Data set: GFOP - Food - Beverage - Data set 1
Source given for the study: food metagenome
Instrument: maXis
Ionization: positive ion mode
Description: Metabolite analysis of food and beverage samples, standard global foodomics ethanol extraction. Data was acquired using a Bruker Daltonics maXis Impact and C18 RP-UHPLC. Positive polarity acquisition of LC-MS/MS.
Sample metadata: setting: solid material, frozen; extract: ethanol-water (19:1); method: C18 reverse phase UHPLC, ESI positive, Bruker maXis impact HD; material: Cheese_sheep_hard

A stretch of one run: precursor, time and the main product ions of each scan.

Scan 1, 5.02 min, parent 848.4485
197.1255 39
199.1042 33
227.0982 96
263.1381 32
296.1906 52
340.1798 48
395.2554 40
489.2280 100
525.2927 49
583.3111 90
584.3130 33
606.3470 41
624.3557 94
625.3610 33

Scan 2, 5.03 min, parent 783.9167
86.0951 18
199.1035 46
227.0978 100
263.1365 28
298.1704 33
340.1807 45
342.1759 21
397.2363 54
455.2563 23
489.2270 73
496.3018 67
497.3056 20
583.3136 63
584.3115 21

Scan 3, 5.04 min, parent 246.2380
88.0736 11
106.0836 7
202.2115 3
228.2283 15
246.2380 100

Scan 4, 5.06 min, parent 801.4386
169.1299 93
183.1454 38
197.1238 23
211.1397 33
338.1279 81
339.1304 15
342.2317 67
409.1996 71
410.2028 18
437.1942 100
438.1968 25
550.2744 27
607.2949 15
681.4047 16

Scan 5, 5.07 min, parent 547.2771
84.0429 23
132.0992 23
167.0777 33
169.1303 100
213.0820 24
358.1934 22
424.2036 52
467.2468 30
480.7217 27
507.2567 24
514.2647 25
515.7656 26
537.2636 41
545.7755 54

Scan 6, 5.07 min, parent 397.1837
103.0518 13
120.0787 100
121.0796 9
263.1272 7
276.1311 7
285.1223 8
311.1488 16
326.1388 17
334.1524 12
336.1578 9
375.6719 27
376.1731 18
389.6602 7
390.1676 9

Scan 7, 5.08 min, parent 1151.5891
227.0977 19
247.1398 18
326.1649 26
346.2050 24
417.2412 27
471.2137 13
491.2401 78
492.2427 22
570.2813 16
661.3567 30
735.3562 100
736.3589 41
806.3907 26
1151.5905 77

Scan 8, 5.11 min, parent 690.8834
86.0942 9
136.0728 100
137.0764 10
171.1483 8
185.1586 7
199.1393 10
213.1580 7
245.1251 10
249.1553 54
277.1450 14
334.1706 17
437.2478 9
514.3583 10
642.4113 8

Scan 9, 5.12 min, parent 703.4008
70.0632 21
86.0944 70
136.0724 100
173.1264 21
183.1461 28
197.1229 22
199.1761 61
227.1710 60
228.1744 21
231.1660 52
232.1671 22
292.1225 59
421.1628 37
647.3226 38

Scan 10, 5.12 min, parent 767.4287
199.1035 37
217.1279 14
227.0969 100
245.1225 16
265.1487 20
298.1701 13
326.1629 39
327.1660 12
448.7775 19
449.2798 12
491.2372 52
492.2414 15
635.3559 13
728.4654 16

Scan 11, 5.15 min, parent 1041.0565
226.1145 7
229.1500 100
230.1523 12
340.1537 19
342.2313 18
453.2377 12
566.3192 8
613.3230 7
738.8798 7
794.4583 6
869.9387 14
870.4479 9
875.4495 12
876.4513 6

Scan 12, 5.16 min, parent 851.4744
169.1299 60
183.1457 25
197.1238 15
211.1398 26
231.1659 51
324.2207 19
338.1276 55
409.2000 53
410.2032 15
437.1943 100
438.1956 20
441.2981 43
550.2759 35
607.2945 19

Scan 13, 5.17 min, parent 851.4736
86.0948 15
169.1301 72
183.1457 28
197.1245 16
211.1397 31
231.1655 53
324.2211 21
338.1277 62
409.1999 64
437.1949 100
438.1983 23
441.2968 42
550.2752 34
607.2964 19

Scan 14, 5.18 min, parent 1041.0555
229.1500 100
230.1532 14
340.1555 21
342.2315 15
453.2390 12
566.3172 8
613.3256 7
738.8799 7
794.4621 6
869.9421 10
870.4410 11
875.4500 10
876.4481 7
926.9810 6

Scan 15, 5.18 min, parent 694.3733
136.0732 20
200.1344 17
226.1142 30
228.1323 12
229.1494 100
235.1387 23
245.1235 12
281.1180 12
340.1547 64
346.1673 13
425.2452 19
453.2355 25
566.3137 16
613.3239 18

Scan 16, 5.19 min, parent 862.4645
86.0950 6
169.1298 19
183.1456 13
211.1403 13
231.1660 28
338.1257 22
409.1993 21
437.1956 36
438.1938 10
441.2981 13
550.2758 14
607.2950 8
731.4387 6
862.4630 100

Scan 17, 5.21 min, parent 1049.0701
229.1501 100
230.1544 12
244.1580 9
296.1894 8
340.1555 20
342.2304 14
453.2389 16
566.3217 12
726.8803 29
727.3884 20
727.8983 10
869.9342 11
875.4479 10
937.9808 9

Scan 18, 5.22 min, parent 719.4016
70.0643 26
86.0946 28
120.0783 46
136.0720 45
169.1305 39
183.1448 36
233.1604 79
258.1029 20
261.1541 100
262.1570 21
292.1231 29
342.2299 35
374.2383 30
711.3795 25

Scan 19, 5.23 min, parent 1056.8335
136.0724 75
169.1302 100
197.1253 95
213.1549 60
231.1651 81
258.1028 47
292.1234 50
310.2065 97
421.1628 58
441.2979 83
730.9352 83
731.4434 90
921.8179 67
922.1534 52

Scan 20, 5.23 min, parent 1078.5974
233.1613 29
261.1551 84
342.2305 36
374.2370 66
405.2054 20
421.1631 26
537.2944 21
665.3531 21
735.3562 20
794.3922 55
795.3945 20
1052.6006 33
1053.6056 22
1078.6031 100

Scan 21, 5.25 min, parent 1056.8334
86.0949 44
136.0729 83
169.1302 100
185.1616 52
197.1243 79
213.1556 50
231.1655 69
258.1051 42
310.2062 81
421.1636 52
441.2990 75
730.9390 67
731.4387 57
985.0347 42

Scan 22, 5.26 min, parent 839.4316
169.1300 34
227.0978 32
310.1331 25
381.2057 51
409.1991 98
410.2025 26
455.2542 20
480.2735 27
489.2278 36
508.2657 100
509.2685 30
583.3105 59
584.3135 26
607.3312 34

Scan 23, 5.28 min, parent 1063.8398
120.0789 38
136.0723 79
169.1301 94
185.1606 49
197.1248 100
211.1399 37
213.1553 52
231.1656 64
258.1034 57
292.1251 40
310.2061 80
441.2999 83
730.9370 81
731.4384 51

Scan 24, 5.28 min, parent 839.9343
136.0714 21
169.1296 36
227.0969 29
310.1325 36
381.2065 51
409.2001 100
410.2030 26
480.2720 20
489.2263 32
508.2661 87
509.2673 33
583.3118 68
584.3146 22
607.3317 35

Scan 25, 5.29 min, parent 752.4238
86.0950 37
120.0782 29
136.0728 24
183.1460 17
231.1650 77
233.1604 62
258.1029 19
261.1548 100
262.1574 19
292.1230 23
374.2365 46
405.2052 19
421.1638 17
711.3809 17

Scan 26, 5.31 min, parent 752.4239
86.0948 44
120.0780 28
136.0731 23
169.1306 16
183.1456 20
231.1658 61
233.1598 72
249.1555 16
261.1541 100
262.1571 18
292.1248 27
374.2363 45
405.2066 16
421.1626 16

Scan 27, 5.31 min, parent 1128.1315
233.1602 20
261.1551 59
292.1243 17
374.2366 61
375.2390 15
405.2051 14
421.1625 17
441.2980 34
509.3013 11
537.2985 15
665.3508 17
794.3925 47
795.3954 21
1128.1321 100

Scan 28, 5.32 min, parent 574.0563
70.0640 12
86.0952 19
120.0785 100
136.0722 69
169.1277 20
197.1251 15
199.1775 12
233.1590 56
234.1656 24
249.1559 26
258.1050 13
261.1547 79
292.1227 18
374.2355 23

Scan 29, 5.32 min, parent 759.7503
86.0944 41
120.0787 57
136.0725 30
211.1417 13
231.1642 61
233.1598 84
234.1628 15
249.1568 13
261.1533 100
262.1581 15
292.1220 17
374.2346 34
741.9205 14
742.4332 14

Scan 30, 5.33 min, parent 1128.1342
233.1603 37
258.1049 19
261.1543 100
262.1583 17
292.1223 30
374.2362 74
405.2014 16
421.1632 22
441.2984 49
537.2971 20
665.3511 21
794.3901 59
795.3923 24
1128.1334 92

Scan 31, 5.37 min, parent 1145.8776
296.1925 39
340.1555 100
453.2360 42
471.3182 45
541.2897 54
566.3195 41
840.4628 66
840.9691 83
841.4665 38
926.4843 43
988.5253 43
1037.5903 42
1038.0873 36
1038.5927 39

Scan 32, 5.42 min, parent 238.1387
109.0627 6
119.0840 4
121.0854 3
135.0995 2
136.1084 29
137.0944 5
148.0732 14
149.0791 4
150.1226 6
162.0889 2
178.1190 100
179.1215 8
238.1391 11

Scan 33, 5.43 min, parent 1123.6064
227.0975 46
296.1915 21
340.1811 42
341.2094 26
369.2064 18
489.2274 100
490.2325 25
541.2858 24
583.3119 69
584.3159 25
780.4105 19
943.4985 20
944.0048 19
1071.5338 31

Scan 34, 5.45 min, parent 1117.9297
227.0993 36
296.1942 14
340.1770 24
341.2138 17
440.2430 13
455.2526 19
489.2271 100
490.2323 21
541.2853 17
583.3094 60
584.3149 18
943.9954 13
1071.5354 26
1072.5511 17

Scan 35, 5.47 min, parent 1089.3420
226.1147 17
244.1606 38
296.1899 20
340.1554 30
453.2343 21
541.2852 26
566.3183 22
726.8835 100
727.3851 87
727.8859 48
836.4718 17
926.9880 21
935.5390 25
988.5235 18

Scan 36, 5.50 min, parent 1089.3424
244.1603 46
296.1898 21
340.1542 33
453.2388 21
541.2889 33
566.3203 19
583.3137 20
726.8852 100
727.3883 77
727.8849 40
728.3914 19
870.4503 18
926.9857 18
935.5302 21

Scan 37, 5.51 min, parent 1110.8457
201.1200 17
244.1618 42
296.1899 23
300.1861 24
340.1536 28
453.2404 15
463.2447 17
541.2864 19
566.3156 17
726.8832 100
727.3851 48
727.8889 43
728.3832 16
936.5437 15

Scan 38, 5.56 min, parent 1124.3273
199.1029 28
200.1015 46
227.0986 58
263.1370 31
271.1349 25
296.1921 23
340.1807 43
489.2262 100
490.2353 25
583.3129 61
599.3016 26
698.3707 49
861.4271 42
1071.5364 34

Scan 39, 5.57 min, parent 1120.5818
227.0988 75
263.1375 26
296.1913 22
340.1781 34
453.2368 24
455.2548 22
489.2285 100
490.2260 23
583.3109 73
584.3171 23
698.3731 34
861.4241 37
1071.5393 36
1072.5375 22

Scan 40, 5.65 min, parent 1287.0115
227.0981 45
263.1372 19
340.1766 39
455.2585 22
489.2278 100
490.2306 42
541.2919 26
583.3131 79
584.3151 24
870.4483 13
875.4466 18
935.5461 20
1071.5319 43
1072.5277 23

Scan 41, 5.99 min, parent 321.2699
139.0706 5
209.1477 100
210.1498 11
321.2691 15

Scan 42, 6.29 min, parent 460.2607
91.0527 3
107.0839 14
111.0423 5
119.0833 100
120.0866 6
129.0514 9
133.0625 4
135.0780 61
136.0826 8
147.0626 8
281.1337 5
415.2079 5

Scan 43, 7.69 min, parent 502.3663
89.0599 44
121.0637 96
133.0874 32
147.0795 39
165.0898 92
247.2038 100
291.2333 89
359.2030 37

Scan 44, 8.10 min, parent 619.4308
289.9357 6
331.9515 9
351.9568 7
393.9653 17
413.9700 13
415.9645 13
455.9837 17
457.9759 7
475.9867 21
477.9840 40
539.9995 100
540.9999 7
558.0089 32
619.4322 91

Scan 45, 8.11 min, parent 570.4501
89.0588 50
133.0835 100
134.0936 9
177.1087 49
221.1352 11
371.2243 74
372.2271 14
570.4470 10

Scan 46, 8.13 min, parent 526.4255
89.0580 58
133.0849 100
134.0868 14
177.1097 38
239.1416 10
283.1739 9
327.1977 60

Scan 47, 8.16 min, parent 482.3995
89.0597 32
133.0851 100
177.1096 16
283.1706 48

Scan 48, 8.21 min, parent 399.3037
175.0118 15
231.0735 7
311.2929 5
399.3021 100

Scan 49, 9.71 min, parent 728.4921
117.0921 6
389.2535 4
633.5762 4
728.4919 100

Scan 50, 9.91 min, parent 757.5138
117.0911 3
175.1319 3
184.0733 22
447.2881 3
755.4556 4
757.5143 100

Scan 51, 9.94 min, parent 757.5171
117.0902 3
157.1029 3
184.0727 20
389.2491 3
505.3367 2
563.3604 3
621.4184 2
755.4432 3
757.5142 100

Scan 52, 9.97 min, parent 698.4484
190.8966 4
575.4984 4
577.5197 5
600.5017 4
603.5298 13
675.4452 9
696.6837 4
698.4463 100

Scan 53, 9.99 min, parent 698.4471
162.0482 5
577.5193 7
599.4904 9
601.5161 7
603.5342 25
604.5276 5
675.4478 8
675.9512 6
698.4451 100

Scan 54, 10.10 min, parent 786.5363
184.0726 44
331.2182 3
505.3263 3
563.3741 5
603.5295 2
679.4680 4
786.5362 100

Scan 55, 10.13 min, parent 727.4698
417.2423 5
591.3760 6
604.5366 6
704.4708 9
704.9695 5
727.4680 100

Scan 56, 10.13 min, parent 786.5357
184.0720 32
185.0751 3
313.1950 2
389.2518 2
447.2956 2
505.3357 2
506.3316 2
603.5237 2
621.4186 3
679.4569 2
737.5004 2
786.5344 100

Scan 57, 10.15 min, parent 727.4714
704.9603 7
705.4539 6
707.4583 6
724.4905 5
725.4966 5
727.4667 100

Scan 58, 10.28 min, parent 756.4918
87.0434 4
184.0715 12
733.4825 4
756.4872 100

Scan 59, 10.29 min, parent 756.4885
87.0478 3
184.0730 13
475.2912 4
733.4821 6
733.9854 8
756.4885 100

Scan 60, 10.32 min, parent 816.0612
157.1232 3
184.0710 11
186.1250 3
233.1742 2
447.2854 2
563.3793 3
621.4162 4
622.4166 3
675.6310 4
676.6328 3
679.4556 2
737.4886 2
814.5417 10
816.0582 100
